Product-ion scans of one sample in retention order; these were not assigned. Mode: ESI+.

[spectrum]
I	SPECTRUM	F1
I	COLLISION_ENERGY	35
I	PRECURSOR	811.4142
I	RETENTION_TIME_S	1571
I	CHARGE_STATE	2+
• 666.1647 | 11
• 679.7648 | 17
• 680.4799 | 35
• 722.6508 | 12
• 727.9529 | 6
• 736.6036 | 100
• 737.3751 | 16
• 788.1790 | 16
• 793.2496 | 7
• 1066.5142 | 5
• 1164.5317 | 14
• 1165.5825 | 13
• 1221.5085 | 5
• 1222.5640 | 6

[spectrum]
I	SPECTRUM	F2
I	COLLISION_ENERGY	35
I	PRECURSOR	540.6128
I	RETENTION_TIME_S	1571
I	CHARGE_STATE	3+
• 253.1819 | 10
• 276.8878 | 20
• 294.0640 | 15
• 369.9459 | 19
• 395.8058 | 20
• 467.1566 | 17
• 474.7872 | 24
• 494.1021 | 23
• 522.3773 | 45
• 523.2041 | 40
• 556.6219 | 8
• 736.4910 | 100
• 795.6622 | 11
• 808.1628 | 10

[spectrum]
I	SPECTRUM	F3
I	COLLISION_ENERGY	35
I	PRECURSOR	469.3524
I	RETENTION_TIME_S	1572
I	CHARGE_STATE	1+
• 283.1330 | 22
• 289.2480 | 14
• 300.2668 | 17
• 307.2903 | 17
• 318.0376 | 17
• 340.1790 | 45
• 388.1689 | 18
• 393.2457 | 20
• 405.9707 | 14
• 415.3994 | 21
• 428.2301 | 18
• 451.4149 | 100
• 460.3625 | 27
• 461.0025 | 14

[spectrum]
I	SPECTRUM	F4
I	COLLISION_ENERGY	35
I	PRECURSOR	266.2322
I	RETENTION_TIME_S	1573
• 138.1252 | 3
• 166.1160 | 12
• 167.2155 | 6
• 174.1273 | 4
• 194.8394 | 3
• 202.0453 | 57
• 220.0724 | 3
• 223.0935 | 2
• 225.2159 | 3
• 238.0670 | 97
• 239.0557 | 4
• 248.9827 | 100
• 250.0418 | 9
• 251.0878 | 14

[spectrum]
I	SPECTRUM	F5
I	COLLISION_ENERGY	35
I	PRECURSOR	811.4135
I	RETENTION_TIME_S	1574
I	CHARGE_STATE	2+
• 666.4061 | 10
• 680.1103 | 50
• 681.0694 | 11
• 722.7206 | 9
• 736.6699 | 100
• 737.5283 | 27
• 788.2830 | 21
• 788.9261 | 8
• 793.2082 | 8
• 793.9440 | 7
• 1164.5728 | 13
• 1165.5725 | 14
• 1221.6467 | 8
• 1222.6532 | 7

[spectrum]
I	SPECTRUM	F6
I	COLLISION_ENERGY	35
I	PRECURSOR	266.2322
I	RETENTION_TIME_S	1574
• 166.0649 | 13
• 167.1590 | 5
• 174.1654 | 7
• 202.0875 | 48
• 203.1722 | 2
• 223.0301 | 4
• 225.1912 | 1
• 235.1565 | 1
• 238.0455 | 100
• 239.2296 | 2
• 248.0797 | 3
• 249.1284 | 19
• 250.0226 | 6
• 251.0609 | 10

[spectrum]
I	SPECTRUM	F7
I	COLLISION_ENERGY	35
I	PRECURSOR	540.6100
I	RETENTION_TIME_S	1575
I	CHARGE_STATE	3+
• 317.1378 | 5
• 339.4550 | 5
• 481.9805 | 6
• 491.4377 | 17
• 493.1917 | 6
• 497.9323 | 6
• 510.0712 | 11
• 519.8992 | 10
• 522.3636 | 6
• 523.7944 | 8
• 626.2507 | 6
• 666.3812 | 4
• 736.7325 | 100
• 808.3712 | 6

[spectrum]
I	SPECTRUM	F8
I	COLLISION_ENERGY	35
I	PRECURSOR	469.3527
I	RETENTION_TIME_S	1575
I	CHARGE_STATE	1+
• 259.1819 | 24
• 316.1298 | 33
• 325.3623 | 31
• 340.1410 | 29
• 363.2426 | 59
• 388.3991 | 26
• 397.1924 | 41
• 413.4386 | 26
• 423.2200 | 100
• 427.9707 | 24
• 448.9277 | 50
• 450.5197 | 24
• 451.2256 | 81
• 460.0458 | 35

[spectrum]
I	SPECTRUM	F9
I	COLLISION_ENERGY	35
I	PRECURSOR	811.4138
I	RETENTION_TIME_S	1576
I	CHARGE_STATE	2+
• 666.0498 | 11
• 680.1358 | 45
• 680.9893 | 9
• 722.6638 | 11
• 736.5861 | 100
• 737.5737 | 19
• 788.1714 | 17
• 788.9946 | 6
• 793.6518 | 8
• 1065.4253 | 5
• 1164.5269 | 14
• 1165.5480 | 10
• 1221.5635 | 6
• 1222.5447 | 5

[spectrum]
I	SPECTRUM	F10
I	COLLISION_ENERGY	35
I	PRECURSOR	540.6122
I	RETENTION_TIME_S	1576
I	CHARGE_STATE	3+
• 377.1403 | 18
• 404.9509 | 13
• 413.2920 | 24
• 433.3821 | 15
• 449.1353 | 19
• 450.0385 | 11
• 477.3260 | 23
• 482.8875 | 18
• 489.2975 | 12
• 516.6871 | 13
• 522.2733 | 50
• 523.2579 | 32
• 524.9813 | 10
• 736.4946 | 100

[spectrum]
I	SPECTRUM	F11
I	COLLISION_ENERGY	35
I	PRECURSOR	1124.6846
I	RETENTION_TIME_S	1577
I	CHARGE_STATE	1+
• 863.4702 | 1
• 864.5509 | 2
• 994.6418 | 4
• 995.5771 | 7
• 1037.5718 | 2
• 1038.6355 | 4
• 1062.5145 | 2
• 1065.6240 | 49
• 1066.6168 | 100
• 1067.6411 | 1
• 1095.5641 | 2
• 1096.6848 | 4
• 1105.6740 | 11
• 1106.6617 | 24

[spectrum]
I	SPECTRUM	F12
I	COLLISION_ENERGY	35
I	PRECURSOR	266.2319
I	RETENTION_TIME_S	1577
• 138.1231 | 3
• 166.1289 | 13
• 167.0493 | 4
• 173.9804 | 9
• 175.1293 | 5
• 202.1490 | 62
• 203.0060 | 3
• 222.9505 | 2
• 225.0951 | 3
• 237.9376 | 100
• 248.1467 | 7
• 249.1079 | 26
• 250.1887 | 5
• 251.1085 | 9

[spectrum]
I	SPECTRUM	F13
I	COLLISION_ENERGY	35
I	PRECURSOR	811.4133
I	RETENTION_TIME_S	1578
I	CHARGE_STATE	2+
• 666.1219 | 12
• 680.0933 | 43
• 680.8503 | 12
• 722.7261 | 11
• 727.7156 | 6
• 736.6169 | 100
• 737.4964 | 18
• 788.1597 | 16
• 788.9083 | 6
• 793.2245 | 8
• 1065.4763 | 6
• 1164.5127 | 18
• 1165.5586 | 13
• 1221.5520 | 6

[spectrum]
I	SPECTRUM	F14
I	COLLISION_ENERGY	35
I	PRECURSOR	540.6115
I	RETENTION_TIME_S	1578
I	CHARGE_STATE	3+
• 271.2709 | 19
• 282.0103 | 27
• 301.0540 | 19
• 326.3464 | 31
• 341.0090 | 15
• 378.2032 | 46
• 427.7564 | 21
• 483.3984 | 27
• 495.1257 | 33
• 497.3066 | 18
• 512.3205 | 51
• 522.3504 | 91
• 523.2090 | 53
• 736.2726 | 100

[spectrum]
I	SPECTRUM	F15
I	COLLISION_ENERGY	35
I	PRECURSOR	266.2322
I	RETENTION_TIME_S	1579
• 138.1010 | 3
• 166.0499 | 8
• 167.1410 | 7
• 174.0092 | 6
• 201.9548 | 52
• 223.0451 | 3
• 225.0299 | 3
• 230.1778 | 2
• 237.9935 | 100
• 239.0309 | 7
• 248.0914 | 9
• 249.1270 | 5
• 250.2609 | 9
• 251.1644 | 15

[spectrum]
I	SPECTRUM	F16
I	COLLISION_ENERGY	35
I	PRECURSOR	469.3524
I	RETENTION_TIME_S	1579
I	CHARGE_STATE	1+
• 156.0078 | 16
• 235.1640 | 63
• 304.9009 | 26
• 338.1682 | 64
• 358.1963 | 100
• 379.6681 | 84
• 409.7539 | 17
• 413.0326 | 45
• 422.7260 | 46
• 425.2002 | 36
• 436.6723 | 28
• 442.1232 | 26
• 451.1941 | 86
• 452.4129 | 99

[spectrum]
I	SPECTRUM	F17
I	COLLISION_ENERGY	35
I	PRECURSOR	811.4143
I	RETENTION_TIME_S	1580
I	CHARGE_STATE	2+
• 666.1320 | 13
• 680.1225 | 50
• 681.0914 | 9
• 722.6958 | 14
• 736.6100 | 100
• 737.4489 | 19
• 788.1562 | 21
• 793.0645 | 6
• 1065.4904 | 6
• 1066.4430 | 5
• 1164.5828 | 19
• 1165.5852 | 11
• 1221.5692 | 6
• 1222.5481 | 6

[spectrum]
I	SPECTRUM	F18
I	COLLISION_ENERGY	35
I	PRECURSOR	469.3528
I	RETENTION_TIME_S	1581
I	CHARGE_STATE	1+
• 210.1417 | 11
• 295.1001 | 13
• 297.1243 | 11
• 315.3668 | 10
• 326.8879 | 26
• 353.9052 | 23
• 363.0724 | 14
• 401.3895 | 23
• 407.2819 | 23
• 424.7206 | 20
• 431.2225 | 14
• 433.7456 | 22
• 451.1789 | 100
• 452.1232 | 18

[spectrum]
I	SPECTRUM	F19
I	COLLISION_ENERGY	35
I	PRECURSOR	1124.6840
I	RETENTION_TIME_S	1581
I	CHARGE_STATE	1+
• 863.5692 | 3
• 864.5538 | 2
• 898.5114 | 3
• 994.5603 | 7
• 995.5867 | 7
• 1037.6354 | 4
• 1038.6923 | 3
• 1062.6431 | 2
• 1065.5994 | 100
• 1066.6172 | 90
• 1095.5942 | 3
• 1096.7031 | 2
• 1105.6726 | 24
• 1106.6552 | 22

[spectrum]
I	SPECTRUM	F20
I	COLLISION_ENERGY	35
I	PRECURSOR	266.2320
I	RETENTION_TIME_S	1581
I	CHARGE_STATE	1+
• 165.8796 | 9
• 167.1163 | 6
• 174.0205 | 7
• 174.8632 | 2
• 194.9089 | 3
• 202.0357 | 41
• 203.0894 | 2
• 225.1242 | 3
• 235.2497 | 2
• 237.9740 | 100
• 248.1721 | 12
• 249.0345 | 61
• 250.1441 | 5
• 251.0871 | 6

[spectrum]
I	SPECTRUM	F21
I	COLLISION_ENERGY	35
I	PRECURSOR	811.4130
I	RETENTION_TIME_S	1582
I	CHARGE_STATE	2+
• 666.0746 | 11
• 680.1143 | 50
• 680.9525 | 13
• 722.3711 | 7
• 723.0374 | 8
• 736.5908 | 100
• 737.5139 | 19
• 787.8459 | 9
• 788.5462 | 14
• 793.1796 | 6
• 1065.5615 | 6
• 1164.4969 | 16
• 1165.5540 | 11
• 1221.5825 | 6

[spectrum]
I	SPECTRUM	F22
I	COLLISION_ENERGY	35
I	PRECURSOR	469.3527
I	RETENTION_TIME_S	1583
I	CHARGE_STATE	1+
• 191.1790 | 23
• 258.9238 | 19
• 309.7505 | 61
• 339.9203 | 83
• 355.1489 | 31
• 369.3090 | 26
• 389.9795 | 24
• 395.2809 | 29
• 400.2738 | 31
• 413.3984 | 72
• 423.3541 | 26
• 426.7019 | 24
• 451.1648 | 100
• 452.4295 | 33

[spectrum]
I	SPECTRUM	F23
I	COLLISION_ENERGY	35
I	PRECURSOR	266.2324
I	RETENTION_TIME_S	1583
• 166.0921 | 8
• 167.0235 | 3
• 174.0512 | 8
• 175.0461 | 3
• 202.0233 | 52
• 203.0308 | 2
• 223.0752 | 2
• 230.1731 | 2
• 237.9385 | 96
• 239.0219 | 7
• 248.1653 | 6
• 249.0364 | 100
• 250.1067 | 5
• 251.1358 | 9

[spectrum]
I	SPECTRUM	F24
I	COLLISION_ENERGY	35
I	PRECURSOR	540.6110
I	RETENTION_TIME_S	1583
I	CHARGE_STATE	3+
• 255.2521 | 25
• 310.1318 | 26
• 327.2318 | 16
• 378.0435 | 21
• 395.4203 | 20
• 400.0319 | 11
• 406.2961 | 18
• 416.0775 | 10
• 507.9808 | 15
• 511.4022 | 66
• 512.5991 | 13
• 522.2982 | 48
• 523.2433 | 67
• 736.3882 | 100

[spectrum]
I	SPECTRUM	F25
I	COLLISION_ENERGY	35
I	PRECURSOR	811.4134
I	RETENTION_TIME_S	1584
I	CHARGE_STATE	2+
• 666.1915 | 12
• 680.1260 | 52
• 681.0895 | 13
• 722.7113 | 12
• 727.8061 | 5
• 736.7209 | 100
• 737.4587 | 29
• 787.9703 | 7
• 788.5750 | 13
• 793.9500 | 6
• 1066.5233 | 8
• 1164.5875 | 10
• 1165.5422 | 19
• 1222.5331 | 7

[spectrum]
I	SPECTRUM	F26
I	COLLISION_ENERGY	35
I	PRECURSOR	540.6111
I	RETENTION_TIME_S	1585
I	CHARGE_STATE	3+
• 247.5042 | 24
• 378.0667 | 27
• 379.0792 | 26
• 384.3420 | 19
• 424.1924 | 61
• 451.2900 | 27
• 469.1848 | 29
• 481.8329 | 32
• 485.3239 | 59
• 496.7216 | 27
• 509.5450 | 34
• 655.0543 | 50
• 736.3685 | 100
• 809.9612 | 52

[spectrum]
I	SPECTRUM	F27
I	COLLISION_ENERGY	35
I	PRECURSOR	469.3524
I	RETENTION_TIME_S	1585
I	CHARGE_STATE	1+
• 170.2192 | 11
• 303.1424 | 11
• 331.2942 | 8
• 339.7078 | 15
• 352.0417 | 9
• 355.2466 | 6
• 364.1170 | 18
• 368.6915 | 6
• 371.2546 | 8
• 427.8159 | 26
• 442.0316 | 15
• 451.1574 | 100
• 454.5014 | 18
• 460.3444 | 16

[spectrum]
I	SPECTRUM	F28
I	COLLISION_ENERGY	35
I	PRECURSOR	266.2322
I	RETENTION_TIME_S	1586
• 165.9955 | 8
• 167.0406 | 5
• 173.9798 | 6
• 196.7777 | 4
• 202.0595 | 59
• 220.2557 | 4
• 224.2308 | 3
• 230.1963 | 2
• 238.0582 | 100
• 248.2716 | 3
• 249.1943 | 6
• 250.1874 | 9
• 251.0598 | 19
• 254.9147 | 3

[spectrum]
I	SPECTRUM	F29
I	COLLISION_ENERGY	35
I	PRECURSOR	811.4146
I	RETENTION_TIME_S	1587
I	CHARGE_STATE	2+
• 666.4744 | 7
• 680.0475 | 47
• 680.9986 | 12
• 722.4373 | 6
• 723.1696 | 8
• 736.6279 | 100
• 737.3881 | 16
• 788.2018 | 16
• 793.5768 | 8
• 1065.5256 | 6
• 1066.4929 | 6
• 1164.5142 | 16
• 1165.5137 | 10
• 1221.5400 | 5

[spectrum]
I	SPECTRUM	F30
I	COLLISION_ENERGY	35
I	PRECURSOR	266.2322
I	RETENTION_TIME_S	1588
• 138.1426 | 2
• 165.9936 | 10
• 166.9020 | 7
• 173.9896 | 9
• 174.9526 | 3
• 202.0885 | 50
• 222.8442 | 3
• 225.0843 | 3
• 229.9602 | 3
• 238.0206 | 100
• 239.2128 | 3
• 248.8431 | 15
• 249.9400 | 3
• 251.1045 | 9

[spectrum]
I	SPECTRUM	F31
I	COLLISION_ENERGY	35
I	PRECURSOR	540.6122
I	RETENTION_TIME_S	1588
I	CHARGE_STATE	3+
• 322.6924 | 15
• 440.0956 | 31
• 442.2562 | 12
• 453.6147 | 25
• 479.5536 | 28
• 485.5146 | 12
• 488.7217 | 14
• 512.2529 | 12
• 522.3465 | 22
• 523.4337 | 22
• 531.1451 | 31
• 736.4194 | 100
• 880.6530 | 13
• 1221.8997 | 18

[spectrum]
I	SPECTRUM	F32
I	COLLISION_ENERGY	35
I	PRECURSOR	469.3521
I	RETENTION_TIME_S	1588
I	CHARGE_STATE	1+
• 245.0711 | 84
• 259.1331 | 38
• 288.9835 | 58
• 339.8670 | 94
• 365.3784 | 50
• 371.0179 | 50
• 395.2197 | 51
• 409.4318 | 58
• 433.3419 | 28
• 441.0093 | 29
• 449.4186 | 33
• 451.0008 | 100
• 452.2107 | 54
• 460.7413 | 41

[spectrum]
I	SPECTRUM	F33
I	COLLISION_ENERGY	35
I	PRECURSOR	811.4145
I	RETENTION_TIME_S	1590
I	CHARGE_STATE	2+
• 666.1524 | 14
• 680.1078 | 45
• 681.0234 | 10
• 722.6650 | 13
• 727.7525 | 5
• 736.5947 | 100
• 737.4982 | 23
• 788.2341 | 21
• 793.6066 | 8
• 801.7097 | 5
• 1065.5256 | 6
• 1164.5181 | 14
• 1165.5509 | 11
• 1221.6646 | 6

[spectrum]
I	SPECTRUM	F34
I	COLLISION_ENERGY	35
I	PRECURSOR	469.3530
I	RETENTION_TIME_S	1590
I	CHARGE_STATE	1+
• 282.1203 | 15
• 297.0997 | 9
• 306.1777 | 16
• 340.2938 | 27
• 353.0881 | 43
• 366.1490 | 10
• 390.0121 | 28
• 423.1191 | 42
• 427.4761 | 21
• 430.7144 | 20
• 432.4950 | 11
• 441.3055 | 9
• 451.0964 | 100
• 452.2218 | 35

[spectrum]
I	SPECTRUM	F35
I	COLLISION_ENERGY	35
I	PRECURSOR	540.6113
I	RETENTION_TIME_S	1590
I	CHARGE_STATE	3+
• 261.2747 | 22
• 348.9841 | 21
• 406.0350 | 17
• 425.1753 | 27
• 480.5538 | 17
• 481.9236 | 40
• 494.6665 | 16
• 513.0093 | 70
• 518.6776 | 14
• 522.2942 | 28
• 523.3804 | 19
• 525.9800 | 36
• 736.3128 | 100
• 1221.7593 | 17

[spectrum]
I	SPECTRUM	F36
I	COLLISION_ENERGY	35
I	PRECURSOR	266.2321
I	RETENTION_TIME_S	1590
• 166.0233 | 14
• 174.0309 | 8
• 174.9691 | 1
• 202.1193 | 52
• 203.0736 | 3
• 223.0314 | 1
• 224.9610 | 4
• 237.9971 | 100
• 238.8859 | 3
• 248.0844 | 9
• 248.9921 | 4
• 250.2591 | 15
• 251.0944 | 14
• 251.9682 | 1

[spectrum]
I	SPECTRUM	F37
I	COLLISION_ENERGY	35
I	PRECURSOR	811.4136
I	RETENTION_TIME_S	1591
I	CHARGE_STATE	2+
• 666.1592 | 15
• 680.0856 | 49
• 680.9800 | 9
• 722.4016 | 8
• 723.0218 | 8
• 736.5845 | 100
• 737.4557 | 14
• 788.1028 | 17
• 788.8998 | 7
• 794.0360 | 6
• 801.7864 | 7
• 1065.4517 | 6
• 1164.5366 | 15
• 1165.5776 | 13

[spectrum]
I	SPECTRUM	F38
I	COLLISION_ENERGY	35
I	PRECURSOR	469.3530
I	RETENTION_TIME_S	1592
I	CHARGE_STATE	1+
• 258.9766 | 22
• 306.0096 | 43
• 317.3034 | 29
• 321.0740 | 29
• 343.0054 | 35
• 380.0477 | 22
• 381.3200 | 50
• 421.2745 | 26
• 423.3515 | 33
• 428.1055 | 24
• 437.1398 | 25
• 450.6619 | 90
• 451.7067 | 100
• 452.8502 | 24

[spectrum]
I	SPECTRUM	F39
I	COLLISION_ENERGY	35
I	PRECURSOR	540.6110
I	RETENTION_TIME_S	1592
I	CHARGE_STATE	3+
• 353.1716 | 7
• 491.2001 | 6
• 503.9284 | 7
• 509.6223 | 19
• 513.6936 | 5
• 522.0847 | 5
• 526.1539 | 7
• 529.3317 | 6
• 533.2658 | 5
• 680.5775 | 6
• 736.5870 | 100
• 737.2443 | 7
• 936.4240 | 7
• 1221.4619 | 8

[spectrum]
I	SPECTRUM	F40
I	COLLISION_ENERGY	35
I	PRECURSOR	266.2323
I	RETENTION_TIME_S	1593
• 144.0022 | 2
• 166.0126 | 11
• 166.9688 | 13
• 174.0976 | 7
• 202.0950 | 67
• 203.1494 | 3
• 222.9812 | 3
• 225.1097 | 3
• 237.9424 | 100
• 239.0507 | 4
• 248.2334 | 4
• 249.0961 | 17
• 250.0852 | 13
• 251.0378 | 15

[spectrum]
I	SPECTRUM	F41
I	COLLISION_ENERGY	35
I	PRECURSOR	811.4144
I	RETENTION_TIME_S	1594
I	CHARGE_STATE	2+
• 666.1678 | 15
• 680.1780 | 52
• 680.9675 | 11
• 723.1146 | 11
• 736.7070 | 100
• 737.4494 | 24
• 788.2130 | 18
• 788.9731 | 8
• 793.2581 | 5
• 793.9714 | 5
• 1066.5392 | 6
• 1164.5094 | 11
• 1165.5234 | 16
• 1222.5781 | 8

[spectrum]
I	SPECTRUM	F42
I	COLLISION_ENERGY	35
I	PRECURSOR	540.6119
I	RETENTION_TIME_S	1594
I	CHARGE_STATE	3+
• 283.9932 | 40
• 377.6166 | 29
• 398.6763 | 49
• 416.1342 | 30
• 440.3598 | 39
• 453.1946 | 33
• 454.3167 | 48
• 466.7954 | 52
• 472.1283 | 37
• 491.9660 | 66
• 508.5211 | 50
• 511.0142 | 100
• 523.2855 | 26
• 526.2444 | 76

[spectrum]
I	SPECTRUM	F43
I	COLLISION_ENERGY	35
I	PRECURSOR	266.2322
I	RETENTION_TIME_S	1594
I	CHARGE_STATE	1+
• 138.1302 | 3
• 165.9585 | 13
• 166.9420 | 11
• 174.1562 | 10
• 192.0067 | 2
• 202.0378 | 63
• 223.2185 | 4
• 225.1235 | 3
• 237.9397 | 100
• 238.9183 | 2
• 248.0469 | 5
• 249.0505 | 23
• 250.1008 | 8
• 251.0962 | 10

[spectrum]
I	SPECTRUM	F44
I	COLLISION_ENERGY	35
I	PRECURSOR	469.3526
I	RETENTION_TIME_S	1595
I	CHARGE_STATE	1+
• 288.2939 | 18
• 323.1849 | 22
• 340.1716 | 27
• 370.9556 | 22
• 376.9189 | 22
• 382.8634 | 18
• 405.1708 | 13
• 410.3449 | 41
• 425.2855 | 29
• 433.3957 | 12
• 436.6657 | 37
• 442.8493 | 19
• 451.0399 | 100
• 454.0543 | 13

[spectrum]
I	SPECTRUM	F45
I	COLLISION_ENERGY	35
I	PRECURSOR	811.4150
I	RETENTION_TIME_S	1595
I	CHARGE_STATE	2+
• 666.1765 | 13
• 679.8176 | 19
• 680.5342 | 36
• 722.6827 | 13
• 736.6536 | 100
• 737.4980 | 17
• 788.1135 | 14
• 788.9246 | 6
• 793.2862 | 8
• 1065.4640 | 6
• 1164.5587 | 12
• 1165.6125 | 10
• 1221.5808 | 6
• 1222.5645 | 6

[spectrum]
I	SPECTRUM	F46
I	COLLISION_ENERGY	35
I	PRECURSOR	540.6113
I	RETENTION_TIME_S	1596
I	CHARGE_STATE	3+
• 289.1324 | 87
• 312.1923 | 42
• 347.5025 | 32
• 378.1678 | 62
• 396.3218 | 57
• 437.3610 | 56
• 455.6494 | 52
• 472.1598 | 34
• 494.4594 | 73
• 499.5071 | 67
• 512.1924 | 53
• 524.1859 | 72
• 713.9936 | 100
• 736.5312 | 36

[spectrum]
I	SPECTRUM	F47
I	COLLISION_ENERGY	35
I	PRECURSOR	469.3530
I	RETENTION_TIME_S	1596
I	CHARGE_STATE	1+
• 267.2389 | 16
• 276.8338 | 16
• 305.9668 | 21
• 307.3114 | 21
• 322.2102 | 34
• 340.0541 | 100
• 396.3186 | 23
• 410.1033 | 31
• 413.2092 | 15
• 422.7466 | 21
• 432.8936 | 16
• 441.4032 | 34
• 446.3519 | 22
• 451.4004 | 90

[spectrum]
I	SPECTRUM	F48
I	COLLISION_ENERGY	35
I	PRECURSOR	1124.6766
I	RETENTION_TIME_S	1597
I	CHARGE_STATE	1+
• 863.5393 | 2
• 864.6011 | 2
• 898.6067 | 3
• 994.6045 | 7
• 995.6625 | 7
• 1037.6715 | 4
• 1038.6552 | 3
• 1062.6976 | 2
• 1065.6404 | 100
• 1066.6198 | 97
• 1095.6290 | 3
• 1096.6542 | 3
• 1105.6016 | 24
• 1106.6422 | 27

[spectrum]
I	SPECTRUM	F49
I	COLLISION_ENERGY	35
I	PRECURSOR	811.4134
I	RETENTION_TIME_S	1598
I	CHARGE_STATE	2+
• 665.7807 | 7
• 666.4837 | 11
• 680.1513 | 46
• 680.9743 | 15
• 722.6979 | 14
• 736.6572 | 100
• 737.5287 | 27
• 788.2173 | 20
• 789.0207 | 6
• 793.4722 | 11
• 1065.5691 | 7
• 1066.5620 | 6
• 1164.5066 | 14
• 1165.5140 | 14

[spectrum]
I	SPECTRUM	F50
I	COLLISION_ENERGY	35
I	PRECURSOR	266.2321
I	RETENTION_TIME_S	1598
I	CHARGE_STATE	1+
• 166.0903 | 14
• 166.9875 | 10
• 174.0509 | 6
• 175.0735 | 2
• 194.0853 | 1
• 194.8823 | 1
• 202.0413 | 69
• 223.0167 | 8
• 224.9504 | 4
• 237.9222 | 100
• 248.2959 | 11
• 249.1245 | 2
• 249.9994 | 7
• 251.1544 | 7

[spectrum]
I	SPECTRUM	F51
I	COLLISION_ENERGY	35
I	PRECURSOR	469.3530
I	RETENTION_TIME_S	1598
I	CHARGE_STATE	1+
• 288.0047 | 28
• 299.0729 | 15
• 334.2514 | 21
• 340.0909 | 46
• 347.2681 | 17
• 398.1120 | 23
• 413.1374 | 53
• 420.3476 | 33
• 423.1398 | 29
• 432.9858 | 16
• 440.3880 | 23
• 451.0678 | 100
• 459.9786 | 50
• 463.1518 | 23

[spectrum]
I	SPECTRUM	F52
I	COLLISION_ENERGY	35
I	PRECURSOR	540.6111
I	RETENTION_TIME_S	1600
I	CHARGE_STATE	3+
• 261.4167 | 26
• 279.0590 | 31
• 324.2921 | 26
• 364.3311 | 20
• 371.5200 | 23
• 379.0944 | 32
• 448.2144 | 19
• 496.2772 | 34
• 522.3914 | 24
• 527.5386 | 19
• 583.0844 | 17
• 586.3591 | 39
• 679.8378 | 19
• 736.3703 | 100

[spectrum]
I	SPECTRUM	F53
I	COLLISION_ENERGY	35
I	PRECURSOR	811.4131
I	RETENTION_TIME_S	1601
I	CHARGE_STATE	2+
• 666.1716 | 16
• 679.7499 | 21
• 680.4449 | 46
• 722.6805 | 12
• 728.0168 | 6
• 736.3315 | 47
• 737.1201 | 100
• 788.3196 | 17
• 793.3502 | 7
• 794.1033 | 8
• 1065.4453 | 7
• 1164.5557 | 14
• 1165.6161 | 16
• 1222.4622 | 10

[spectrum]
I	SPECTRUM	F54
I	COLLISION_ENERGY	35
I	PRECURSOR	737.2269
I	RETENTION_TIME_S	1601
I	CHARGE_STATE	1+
• 207.1957 | 70
• 315.2425 | 11
• 351.1266 | 44
• 355.0969 | 25
• 368.9901 | 100
• 385.1436 | 30
• 403.2380 | 13
• 421.1637 | 19
• 439.0963 | 8
• 547.1910 | 8
• 565.1467 | 42
• 575.0893 | 30
• 701.2724 | 14
• 719.0565 | 10

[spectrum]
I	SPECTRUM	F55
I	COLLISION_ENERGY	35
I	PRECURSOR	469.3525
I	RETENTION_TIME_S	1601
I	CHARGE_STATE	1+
• 215.2334 | 24
• 259.1388 | 74
• 323.3402 | 33
• 340.0606 | 25
• 350.1348 | 20
• 379.0379 | 44
• 386.9366 | 52
• 395.1425 | 25
• 409.2979 | 30
• 415.0910 | 31
• 423.2856 | 67
• 451.2525 | 100
• 455.0810 | 37
• 459.8093 | 42

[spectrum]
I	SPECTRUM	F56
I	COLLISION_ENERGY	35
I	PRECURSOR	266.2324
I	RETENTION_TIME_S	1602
• 166.1479 | 10
• 167.1620 | 8
• 173.8791 | 8
• 202.0404 | 59
• 203.0560 | 6
• 222.1844 | 2
• 223.1314 | 5
• 225.2150 | 7
• 237.9953 | 100
• 239.1971 | 3
• 248.1808 | 6
• 249.1137 | 23
• 250.1098 | 9
• 250.9734 | 13

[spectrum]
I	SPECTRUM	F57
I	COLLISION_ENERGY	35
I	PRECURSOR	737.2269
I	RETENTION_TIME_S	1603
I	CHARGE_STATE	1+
• 207.1496 | 65
• 351.0989 | 37
• 355.1846 | 17
• 367.1328 | 8
• 369.0437 | 100
• 385.1528 | 22
• 403.0338 | 24
• 421.1151 | 16
• 439.1890 | 9
• 547.1791 | 7
• 565.1882 | 22
• 575.0251 | 25
• 583.1177 | 17
• 701.1180 | 13

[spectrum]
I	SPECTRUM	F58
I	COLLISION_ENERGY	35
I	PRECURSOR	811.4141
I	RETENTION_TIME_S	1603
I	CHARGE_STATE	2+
• 666.1309 | 11
• 680.1026 | 42
• 680.9272 | 8
• 722.7592 | 14
• 736.6436 | 100
• 737.4740 | 19
• 787.8631 | 7
• 788.5340 | 14
• 793.1750 | 7
• 801.7278 | 5
• 1065.5623 | 5
• 1164.5006 | 12
• 1165.5623 | 11
• 1221.5950 | 5

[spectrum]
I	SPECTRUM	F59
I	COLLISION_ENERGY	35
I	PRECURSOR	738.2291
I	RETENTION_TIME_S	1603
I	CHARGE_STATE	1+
• 207.2210 | 100
• 208.0921 | 53
• 351.1278 | 45
• 352.1889 | 66
• 369.1757 | 64
• 370.0826 | 81
• 385.2873 | 51
• 386.2197 | 44
• 421.0316 | 31
• 422.1336 | 29
• 565.2169 | 25
• 566.1368 | 41
• 576.0032 | 51
• 702.0814 | 28

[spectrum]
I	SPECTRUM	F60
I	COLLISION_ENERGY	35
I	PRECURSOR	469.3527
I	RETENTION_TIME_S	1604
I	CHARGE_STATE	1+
• 254.0782 | 24
• 289.0739 | 44
• 301.3302 | 66
• 308.1769 | 35
• 311.1759 | 15
• 325.0996 | 61
• 331.1223 | 30
• 334.3116 | 23
• 337.1280 | 36
• 339.9814 | 100
• 401.9345 | 22
• 419.5056 | 33
• 450.7502 | 94
• 451.3516 | 77

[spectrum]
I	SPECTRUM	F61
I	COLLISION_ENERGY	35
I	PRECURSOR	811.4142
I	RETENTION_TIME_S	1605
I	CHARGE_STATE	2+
• 666.1182 | 11
• 679.8439 | 26
• 680.4821 | 25
• 722.6802 | 12
• 736.6155 | 100
• 737.4853 | 17
• 788.1360 | 18
• 793.6464 | 9
• 801.7401 | 7
• 1065.4968 | 6
• 1164.5403 | 14
• 1165.5696 | 12
• 1221.5693 | 8
• 1222.5662 | 5

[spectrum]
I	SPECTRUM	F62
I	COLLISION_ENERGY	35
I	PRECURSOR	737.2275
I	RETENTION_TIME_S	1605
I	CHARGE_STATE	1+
• 207.1920 | 70
• 351.1151 | 45
• 355.1495 | 22
• 367.0685 | 16
• 368.6679 | 18
• 369.2713 | 100
• 385.0889 | 35
• 403.1132 | 17
• 421.2402 | 12
• 547.2631 | 15
• 565.1750 | 45
• 574.9866 | 37
• 583.0401 | 17
• 701.1549 | 13

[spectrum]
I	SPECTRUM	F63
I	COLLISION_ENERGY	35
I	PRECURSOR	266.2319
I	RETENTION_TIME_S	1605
• 138.0704 | 3
• 166.0725 | 13
• 166.9639 | 6
• 174.1132 | 9
• 175.0929 | 3
• 195.2111 | 2
• 196.9723 | 2
• 202.0274 | 58
• 223.0102 | 3
• 225.1194 | 7
• 237.9736 | 100
• 249.1367 | 47
• 250.0665 | 15
• 251.0165 | 13

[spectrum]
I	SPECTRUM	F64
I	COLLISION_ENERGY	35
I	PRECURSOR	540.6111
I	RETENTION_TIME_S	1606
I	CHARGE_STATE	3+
• 195.9436 | 20
• 310.1011 | 89
• 347.4585 | 48
• 357.3459 | 44
• 377.7436 | 44
• 379.1304 | 23
• 422.5547 | 64
• 478.9152 | 24
• 481.4169 | 25
• 512.2205 | 60
• 519.8880 | 100
• 523.1238 | 58
• 525.9215 | 100
• 530.8562 | 38

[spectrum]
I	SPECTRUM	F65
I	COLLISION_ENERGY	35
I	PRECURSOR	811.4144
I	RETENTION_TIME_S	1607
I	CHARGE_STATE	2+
• 666.2108 | 13
• 679.9468 | 24
• 680.5886 | 34
• 723.0522 | 15
• 736.7324 | 100
• 737.5448 | 19
• 788.3099 | 14
• 793.2468 | 6
• 1065.4751 | 6
• 1066.5337 | 5
• 1164.6870 | 15
• 1165.6350 | 14
• 1166.6028 | 7
• 1222.5984 | 6

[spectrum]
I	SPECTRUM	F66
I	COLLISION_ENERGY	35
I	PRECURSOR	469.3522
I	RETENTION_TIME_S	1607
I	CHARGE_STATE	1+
• 159.0979 | 42
• 251.0093 | 64
• 273.8829 | 27
• 306.2859 | 79
• 318.1819 | 21
• 340.0443 | 63
• 349.2084 | 21
• 370.1853 | 21
• 376.8909 | 38
• 412.9059 | 100
• 423.1665 | 43
• 433.1581 | 35
• 451.3612 | 27
• 455.1659 | 30

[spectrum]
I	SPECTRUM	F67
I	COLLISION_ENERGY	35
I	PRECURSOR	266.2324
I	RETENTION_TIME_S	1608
• 138.0851 | 2
• 166.1029 | 6
• 167.0490 | 9
• 174.1024 | 7
• 195.0490 | 3
• 202.0414 | 58
• 202.8668 | 3
• 225.0940 | 7
• 237.9238 | 100
• 239.0762 | 4
• 248.0744 | 5
• 248.9980 | 14
• 249.9522 | 7
• 251.0179 | 9

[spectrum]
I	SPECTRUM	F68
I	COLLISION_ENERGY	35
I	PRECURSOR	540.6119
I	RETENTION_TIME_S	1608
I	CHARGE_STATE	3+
• 161.8158 | 17
• 253.0002 | 31
• 275.1416 | 18
• 327.4073 | 27
• 328.2936 | 27
• 373.9503 | 26
• 405.0310 | 18
• 409.4799 | 31
• 484.8007 | 29
• 512.1891 | 53
• 521.9983 | 31
• 523.3235 | 100
• 698.1194 | 17
• 936.3843 | 17

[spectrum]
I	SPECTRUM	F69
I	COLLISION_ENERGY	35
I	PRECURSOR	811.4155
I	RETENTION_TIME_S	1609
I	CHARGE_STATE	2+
• 666.1640 | 16
• 679.7674 | 22
• 680.4901 | 45
• 722.7191 | 16
• 736.3456 | 51
• 737.0432 | 100
• 788.2055 | 20
• 788.9641 | 8
• 793.2097 | 9
• 801.7488 | 9
• 1065.4796 | 8
• 1164.5658 | 16
• 1165.5786 | 17
• 1221.5862 | 7

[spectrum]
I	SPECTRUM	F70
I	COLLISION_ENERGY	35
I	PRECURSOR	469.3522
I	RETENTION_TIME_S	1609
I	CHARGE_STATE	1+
• 160.1242 | 14
• 195.9682 | 16
• 289.2271 | 35
• 314.1021 | 30
• 340.0355 | 45
• 366.0927 | 18
• 375.8449 | 25
• 409.0349 | 32
• 409.7623 | 22
• 413.3201 | 20
• 422.8721 | 28
• 451.0143 | 100
• 452.1360 | 27
• 459.8943 | 46

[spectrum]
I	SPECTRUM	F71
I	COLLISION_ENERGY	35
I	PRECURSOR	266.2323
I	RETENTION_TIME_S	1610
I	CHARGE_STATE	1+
• 166.0765 | 15
• 167.0650 | 4
• 174.1499 | 7
• 202.0186 | 57
• 220.9946 | 3
• 223.1005 | 1
• 225.0670 | 5
• 237.9369 | 100
• 239.1438 | 2
• 248.1135 | 7
• 249.1107 | 17
• 250.1581 | 8
• 251.0644 | 9
• 257.1100 | 2

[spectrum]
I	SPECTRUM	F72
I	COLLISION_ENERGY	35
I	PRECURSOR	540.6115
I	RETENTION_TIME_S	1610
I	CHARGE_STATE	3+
• 216.4211 | 39
• 249.3833 | 40
• 308.6108 | 48
• 310.2833 | 40
• 328.3198 | 100
• 368.5497 | 28
• 411.9042 | 40
• 441.9654 | 29
• 480.9835 | 56
• 522.2284 | 77
• 523.1251 | 54
• 579.5362 | 53
• 736.5866 | 32
• 808.7816 | 49

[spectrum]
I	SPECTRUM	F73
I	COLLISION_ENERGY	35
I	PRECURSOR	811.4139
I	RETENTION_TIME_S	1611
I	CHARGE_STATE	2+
• 666.0483 | 12
• 680.1893 | 56
• 681.0435 | 14
• 722.7404 | 11
• 723.4852 | 7
• 736.3349 | 37
• 736.9886 | 100
• 788.1933 | 22
• 788.9758 | 7
• 793.7401 | 9
• 1066.4897 | 7
• 1164.5729 | 9
• 1165.5863 | 16
• 1222.6096 | 7

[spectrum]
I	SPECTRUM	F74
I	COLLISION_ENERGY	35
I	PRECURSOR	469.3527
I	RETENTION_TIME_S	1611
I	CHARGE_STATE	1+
• 195.1752 | 46
• 273.1656 | 23
• 305.2216 | 35
• 326.0480 | 30
• 337.9393 | 24
• 340.1788 | 17
• 356.0767 | 20
• 391.1182 | 44
• 395.6841 | 18
• 420.1092 | 36
• 442.5171 | 16
• 448.7704 | 38
• 451.0791 | 100
• 454.0155 | 90

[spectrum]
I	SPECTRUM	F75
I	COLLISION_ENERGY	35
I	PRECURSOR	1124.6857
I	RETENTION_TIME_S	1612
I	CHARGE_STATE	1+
• 863.4916 | 2
• 864.5371 | 2
• 898.5837 | 2
• 899.5833 | 2
• 994.6088 | 7
• 995.6021 | 8
• 1037.6292 | 3
• 1038.7295 | 4
• 1065.6731 | 100
• 1066.6376 | 98
• 1095.6644 | 3
• 1096.6028 | 4
• 1105.6664 | 22
• 1106.6191 | 26

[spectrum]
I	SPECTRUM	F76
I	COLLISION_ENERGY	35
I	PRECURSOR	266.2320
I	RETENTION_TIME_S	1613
• 138.1185 | 4
• 160.2106 | 2
• 174.2019 | 8
• 175.1093 | 2
• 202.0714 | 60
• 203.0162 | 4
• 223.1061 | 4
• 224.8935 | 7
• 238.0316 | 100
• 248.1647 | 4
• 249.1069 | 12
• 250.0657 | 5
• 251.1020 | 13
• 256.8760 | 2

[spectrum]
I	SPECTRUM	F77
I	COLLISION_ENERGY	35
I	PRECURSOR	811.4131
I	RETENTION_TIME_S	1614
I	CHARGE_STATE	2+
• 666.6029 | 12
• 680.1016 | 69
• 680.9764 | 12
• 722.6612 | 18
• 736.3528 | 72
• 737.0421 | 100
• 788.1301 | 23
• 793.6017 | 12
• 801.7065 | 9
• 1065.4188 | 9
• 1164.5919 | 21
• 1165.5193 | 15
• 1221.5472 | 9
• 1222.5708 | 8

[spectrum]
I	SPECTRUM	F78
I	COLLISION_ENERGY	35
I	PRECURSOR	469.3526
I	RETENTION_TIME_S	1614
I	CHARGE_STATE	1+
• 329.2147 | 100
• 331.1939 | 27
• 371.4414 | 34
• 378.8018 | 29
• 395.9701 | 35
• 410.4021 | 29
• 412.9039 | 38
• 425.1413 | 89
• 427.7853 | 44
• 436.8313 | 47
• 437.6729 | 72
• 440.2925 | 53
• 450.8605 | 84
• 453.1903 | 44

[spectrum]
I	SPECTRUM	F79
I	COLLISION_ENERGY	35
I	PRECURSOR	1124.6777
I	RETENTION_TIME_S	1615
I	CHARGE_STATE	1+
• 863.5670 | 3
• 864.5857 | 2
• 898.6414 | 2
• 994.6207 | 7
• 995.5911 | 7
• 1037.5896 | 3
• 1038.5801 | 4
• 1062.6073 | 2
• 1065.6833 | 96
• 1066.6401 | 100
• 1095.5657 | 2
• 1096.7332 | 3
• 1105.6937 | 24
• 1106.6732 | 25

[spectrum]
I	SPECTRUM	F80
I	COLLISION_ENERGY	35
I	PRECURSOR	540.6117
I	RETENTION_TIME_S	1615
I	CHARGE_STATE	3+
• 186.0663 | 32
• 292.1908 | 41
• 340.7532 | 49
• 363.4682 | 36
• 408.3649 | 25
• 441.1570 | 35
• 469.0362 | 27
• 482.9584 | 27
• 491.8251 | 75
• 497.6677 | 41
• 522.4794 | 56
• 523.7310 | 32
• 527.5533 | 41
• 736.2509 | 100

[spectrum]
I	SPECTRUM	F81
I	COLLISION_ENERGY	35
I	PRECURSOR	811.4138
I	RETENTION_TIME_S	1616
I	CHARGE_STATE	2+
• 666.2458 | 16
• 680.1027 | 54
• 680.8663 | 9
• 722.6120 | 11
• 736.5980 | 100
• 737.4431 | 20
• 788.1072 | 21
• 793.1879 | 8
• 801.7051 | 5
• 1065.5212 | 9
• 1164.5546 | 16
• 1165.6117 | 9
• 1221.5315 | 6
• 1222.5684 | 5

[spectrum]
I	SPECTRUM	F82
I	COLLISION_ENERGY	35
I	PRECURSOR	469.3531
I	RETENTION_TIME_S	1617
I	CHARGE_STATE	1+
• 255.0575 | 14
• 265.2188 | 19
• 330.1342 | 12
• 331.0670 | 30
• 409.2316 | 25
• 413.2868 | 29
• 418.7605 | 15
• 422.0995 | 34
• 423.1446 | 18
• 424.4163 | 13
• 433.2242 | 26
• 451.3819 | 100
• 452.4086 | 58
• 454.9892 | 13

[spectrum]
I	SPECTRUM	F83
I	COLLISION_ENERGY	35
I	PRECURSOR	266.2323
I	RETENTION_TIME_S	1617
• 138.1284 | 5
• 160.0148 | 4
• 166.0489 | 15
• 167.2092 | 6
• 174.1084 | 9
• 175.0003 | 3
• 202.0365 | 57
• 220.1245 | 3
• 237.9026 | 100
• 239.0252 | 4
• 248.0772 | 4
• 249.1522 | 18
• 250.0247 | 8
• 251.0359 | 13

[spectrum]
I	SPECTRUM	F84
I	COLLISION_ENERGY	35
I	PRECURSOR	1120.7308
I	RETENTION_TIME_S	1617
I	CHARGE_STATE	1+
• 690.2159 | 20
• 777.9720 | 14
• 801.3456 | 11
• 812.0029 | 13
• 815.3142 | 30
• 890.1887 | 17
• 895.4141 | 16
• 989.9214 | 53
• 992.9490 | 28
• 994.5909 | 16
• 1007.6807 | 26
• 1010.4727 | 41
• 1034.6642 | 17
• 1093.5537 | 100

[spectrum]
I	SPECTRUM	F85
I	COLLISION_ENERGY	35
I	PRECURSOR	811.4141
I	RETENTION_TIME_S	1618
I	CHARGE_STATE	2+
• 666.1628 | 13
• 680.1470 | 51
• 680.9052 | 10
• 723.0889 | 12
• 736.6633 | 100
• 737.4149 | 26
• 788.3655 | 21
• 793.6325 | 12
• 1065.4940 | 7
• 1066.5013 | 6
• 1164.5476 | 14
• 1165.5793 | 15
• 1221.5889 | 7
• 1222.6635 | 7

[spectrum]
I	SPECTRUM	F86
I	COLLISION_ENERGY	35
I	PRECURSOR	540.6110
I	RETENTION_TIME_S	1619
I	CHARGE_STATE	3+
• 242.3162 | 33
• 290.1566 | 48
• 396.3093 | 27
• 404.4423 | 40
• 467.3079 | 41
• 483.0720 | 47
• 483.9562 | 100
• 493.4953 | 22
• 513.5792 | 68
• 516.2243 | 56
• 522.2483 | 31
• 679.8480 | 21
• 683.7814 | 18
• 736.5491 | 73

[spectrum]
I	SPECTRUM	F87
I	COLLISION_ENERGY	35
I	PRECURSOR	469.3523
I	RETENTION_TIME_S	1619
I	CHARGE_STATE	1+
• 247.3012 | 24
• 277.3077 | 55
• 339.9224 | 37
• 348.7341 | 28
• 352.3311 | 27
• 397.1982 | 29
• 401.2009 | 38
• 408.8186 | 16
• 409.6934 | 28
• 422.7462 | 20
• 433.2097 | 24
• 436.7244 | 41
• 449.5332 | 59
• 451.1549 | 100

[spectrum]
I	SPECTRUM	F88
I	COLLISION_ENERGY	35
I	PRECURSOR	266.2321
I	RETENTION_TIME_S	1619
• 137.9412 | 3
• 166.0593 | 13
• 167.1231 | 5
• 173.9116 | 7
• 174.9379 | 2
• 201.9962 | 56
• 203.2138 | 2
• 222.9763 | 4
• 229.8442 | 2
• 237.9474 | 100
• 239.1090 | 4
• 249.2286 | 47
• 250.1296 | 9
• 251.0109 | 11

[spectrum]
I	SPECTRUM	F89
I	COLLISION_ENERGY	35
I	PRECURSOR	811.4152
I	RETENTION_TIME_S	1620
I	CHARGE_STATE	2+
• 666.1592 | 18
• 680.1170 | 61
• 681.0107 | 14
• 722.7051 | 26
• 728.1945 | 8
• 736.3026 | 60
• 737.1397 | 100
• 787.8231 | 10
• 788.5185 | 25
• 793.7324 | 10
• 801.8486 | 8
• 1065.4513 | 10
• 1164.5526 | 22
• 1165.5914 | 16

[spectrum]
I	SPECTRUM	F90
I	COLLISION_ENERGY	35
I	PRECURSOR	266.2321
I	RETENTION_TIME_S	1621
• 138.1794 | 2
• 166.0334 | 14
• 166.9501 | 8
• 174.0792 | 9
• 202.0048 | 48
• 222.2821 | 3
• 223.1398 | 3
• 234.1303 | 2
• 238.0345 | 100
• 239.0768 | 3
• 248.1427 | 5
• 249.0881 | 19
• 249.9906 | 10
• 251.0347 | 10

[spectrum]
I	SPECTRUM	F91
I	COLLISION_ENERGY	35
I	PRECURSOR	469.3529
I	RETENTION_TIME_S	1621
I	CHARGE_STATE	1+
• 236.1912 | 61
• 276.2618 | 32
• 277.2809 | 100
• 294.1528 | 37
• 303.9524 | 32
• 406.1094 | 44
• 425.3126 | 96
• 428.0977 | 74
• 428.8708 | 72
• 450.5430 | 51
• 451.1956 | 54
• 452.1057 | 34
• 452.9169 | 75
• 454.1853 | 68

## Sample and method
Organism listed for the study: Brassica oleracea var. capitata
Instrument: LTQ-FT (Thermo Fisher Scientific)
Sample: tissue: leaf; organism: Brassica oleracea var. capitata; cultivar: Teruyoshi
Dataset: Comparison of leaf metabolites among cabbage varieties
